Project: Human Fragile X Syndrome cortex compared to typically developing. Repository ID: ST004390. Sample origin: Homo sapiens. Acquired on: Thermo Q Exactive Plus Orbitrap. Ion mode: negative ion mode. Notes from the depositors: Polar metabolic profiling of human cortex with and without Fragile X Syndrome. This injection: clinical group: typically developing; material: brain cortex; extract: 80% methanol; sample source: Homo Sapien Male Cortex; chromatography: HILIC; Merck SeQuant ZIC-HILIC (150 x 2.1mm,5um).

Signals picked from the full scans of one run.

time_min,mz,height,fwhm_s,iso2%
1.50,162.958,3.0e4,32,-
1.52,770.925,2.1e5,10,-
1.52,799.964,2.0e5,12,-
1.52,87.329,1.8e5,12,-
1.52,85.772,1.7e5,10,-
1.52,802.441,1.6e5,9,-
1.52,87.385,1.5e5,10,-
1.52,816.457,1.4e5,10,-
1.52,85.828,1.4e5,10,-
1.52,757.917,9.4e4,12,-
1.52,705.926,8.4e4,9,-
1.52,784.939,8.3e4,10,-
1.52,81.658,6.7e4,6,-
1.52,733.907,6.5e4,9,-
1.52,87.441,6.2e4,10,-
1.52,775.953,5.9e4,6,-
1.52,311.296,5.9e4,16,-
1.52,85.883,5.5e4,9,-
1.52,87.328,5.3e4,10,-
1.52,81.714,5.0e4,9,-
1.52,85.770,4.4e4,7,-
1.52,307.195,4.2e4,22,-
1.52,87.383,3.8e4,7,-
1.52,85.826,3.6e4,7,-
1.52,340.203,1.7e5,23,-
1.52,358.243,4.3e4,26,-
1.54,91.029,3.5e5,6,-
1.54,130.040,2.2e5,6,-
1.54,148.051,2.1e5,4,-
1.54,92.024,1.9e5,9,-
1.54,150.066,1.8e5,9,-
1.54,159.067,1.7e5,6,-
1.54,186.078,1.6e5,4,-
1.54,121.051,1.6e5,10,-
1.54,123.055,1.6e5,10,-
1.54,136.051,1.5e5,9,-
1.54,124.051,1.4e5,4,-
1.54,147.067,1.2e5,9,-
1.54,864.487,1.1e5,10,-
1.54,107.024,1.1e5,9,-
1.54,144.056,9.9e4,6,-
1.54,146.071,8.8e4,6,-
1.54,720.900,7.1e4,9,-
1.54,161.045,5.5e4,9,-
1.54,791.593,4.5e4,17,-
1.54,297.047,4.3e4,21,-
1.54,283.281,4.3e4,30,-
1.54,237.089,4.2e4,10,-
1.54,255.244,3.4e4,7,-
1.57,116.071,3.0e5,54,-
1.57,938.485,2.6e5,10,-
1.57,103.555,1.5e5,6,-
1.57,774.442,6.8e4,7,-
1.57,94.498,5.4e4,7,-
1.57,225.089,4.3e4,6,-
1.57,94.554,4.0e4,6,-
1.57,92.941,3.8e4,7,-
1.57,376.185,3.3e4,13,-
1.57,511.305,7.5e4,38,-
1.59,121.028,2.6e5,71,-
1.59,509.289,2.4e5,19,-
1.59,101.942,1.7e5,6,-
1.59,268.147,1.1e5,14,-
1.59,309.175,1.1e5,19,-
1.59,313.165,8.5e4,25,-
1.59,327.180,7.5e4,23,-
1.59,865.482,7.4e4,16,-
1.59,954.511,5.3e4,14,-
1.59,845.461,4.7e4,7,-
1.59,265.129,4.7e4,12,-
1.59,309.154,4.7e4,13,-
1.59,127.075,4.2e4,7,-
1.59,114.935,4.0e4,10,-
1.59,327.191,3.5e4,28,-
1.60,483.274,1.7e5,22,-
1.60,279.164,7.2e4,16,-
1.60,255.247,6.5e4,26,-
1.62,101.998,1.7e5,7,-
1.62,103.724,8.8e4,6,-
1.62,261.646,7.4e4,17,-
1.62,152.995,7.0e4,25,-
1.62,355.663,5.9e4,22,-
1.62,237.117,5.7e4,10,-
1.62,105.114,5.2e4,6,-
1.62,323.169,3.4e4,16,-
1.62,643.290,7.9e4,23,-
1.62,337.206,3.9e4,26,-
1.64,930.489,3.6e5,13,-
1.64,326.188,2.9e5,24,-
1.64,612.321,9.3e4,12,-
1.64,944.502,7.7e4,12,-
1.64,972.535,7.5e4,17,-
1.64,967.530,5.7e4,9,-
1.64,484.277,4.2e4,22,-
1.65,248.080,2.0e5,16,-
1.65,279.127,8.4e4,12,-
1.65,464.315,7.4e4,27,-
1.65,602.329,6.6e4,22,-
1.65,531.274,6.3e4,16,-
1.65,612.656,4.6e4,9,-
